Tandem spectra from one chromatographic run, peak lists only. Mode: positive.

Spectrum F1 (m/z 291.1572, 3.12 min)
mass:
71.0495,86.0965,91.8895,99.0444,108.0043,109.0650,111.0445,119.0859,166.0866,185.1176,220.9962,221.1540,237.9637,291.1568
abundance:
6,6,16,14,7,6,6,7,12,6,6,7,6,100

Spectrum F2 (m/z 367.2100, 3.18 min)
mass:
90.9767,120.0806,147.1131,180.1020,335.9942,340.1705,367.2094
abundance:
9,7,15,18,5,7,100

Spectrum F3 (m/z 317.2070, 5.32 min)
mass:
60.0055,90.9768,97.0650,99.0440,101.0597,122.8665,147.8364,198.2025,242.8483,317.2066
abundance:
5,14,15,7,8,6,9,6,7,100

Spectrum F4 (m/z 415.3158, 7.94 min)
mass:
89.0599,91.9718,119.0859,137.0583,179.9956,203.1780,233.2549,366.1462,396.0813,415.3162
abundance:
7,5,19,7,6,6,6,7,5,100

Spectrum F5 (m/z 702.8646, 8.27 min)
mass:
90.9767,158.9642,226.9516,294.9391,362.9270
abundance:
52,54,100,6,10

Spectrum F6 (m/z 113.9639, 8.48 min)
mass:
70.0655,71.0294,72.0282,72.0811,72.9374,80.0346,81.0333,90.0009,90.9478,91.0010,100.0244,113.9639
abundance:
5,100,17,16,50,23,4,5,19,8,6,8

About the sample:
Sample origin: Homo sapiens
Mass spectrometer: Q Exactive
Preparation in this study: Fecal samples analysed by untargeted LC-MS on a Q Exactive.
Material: feces
Clinical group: inflammatory bowel disease
Dataset: IBD Stool Samples Metabolomics
Keywords: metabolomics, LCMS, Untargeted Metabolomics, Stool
